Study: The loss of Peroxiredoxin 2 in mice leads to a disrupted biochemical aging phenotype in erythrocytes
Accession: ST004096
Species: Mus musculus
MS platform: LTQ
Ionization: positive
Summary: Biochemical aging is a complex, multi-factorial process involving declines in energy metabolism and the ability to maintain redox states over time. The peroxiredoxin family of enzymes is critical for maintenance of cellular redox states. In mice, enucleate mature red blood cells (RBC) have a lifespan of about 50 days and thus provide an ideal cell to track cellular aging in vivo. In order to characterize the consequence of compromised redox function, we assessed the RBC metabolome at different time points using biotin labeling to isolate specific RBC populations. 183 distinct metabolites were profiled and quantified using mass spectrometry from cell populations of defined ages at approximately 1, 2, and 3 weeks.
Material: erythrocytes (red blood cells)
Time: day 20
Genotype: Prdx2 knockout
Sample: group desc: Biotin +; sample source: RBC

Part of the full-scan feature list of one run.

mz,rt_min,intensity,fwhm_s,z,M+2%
321.3,2.74,1.9e4,4,-,-
501.1,2.74,1.9e4,2,-,-
367.5,2.74,1.7e4,4,-,-
348.1,2.74,1.6e4,3,-,-
497.9,2.74,1.4e4,3,-,-
512.7,2.74,1.1e4,3,-,-
421.1,2.74,9.8e3,2,-,-
337.8,2.74,9.7e3,5,-,-
422.1,2.74,9.0e3,3,-,-
589.3,2.74,8.9e3,4,-,-
414.4,2.74,8.6e3,4,-,-
503.0,2.74,7.3e3,3,-,-
434.1,2.74,6.9e3,5,-,-
362.0,2.75,6.3e4,2,1,-
333.9,2.75,1.8e4,4,-,-
522.8,2.75,1.7e4,3,-,-
657.7,2.75,1.3e4,3,-,-
358.0,2.75,1.3e4,1,-,-
466.0,2.75,1.2e4,3,-,-
819.6,2.75,1.1e4,3,-,-
484.0,2.75,1.1e4,4,-,-
334.6,2.75,1.1e4,3,-,-
350.1,2.75,1.1e4,3,-,-
372.0,2.75,1.0e4,3,-,-
366.2,2.75,9.8e3,3,-,-
415.9,2.75,9.7e3,3,-,-
484.6,2.75,9.5e3,3,-,-
611.9,2.75,8.4e3,3,-,-
454.9,2.75,8.0e3,3,-,-
526.1,2.75,7.9e3,4,-,-
595.9,2.76,3.9e4,3,1,-
364.0,2.76,3.9e4,2,-,-
333.1,2.76,2.4e4,3,-,-
330.9,2.76,2.3e4,4,-,-
323.3,2.76,2.2e4,12,-,-
385.0,2.76,2.0e4,2,-,-
500.0,2.76,1.2e4,2,-,-
351.0,2.76,1.0e4,4,-,-
663.5,2.76,9.8e3,3,-,-
403.4,2.76,9.4e3,5,-,-
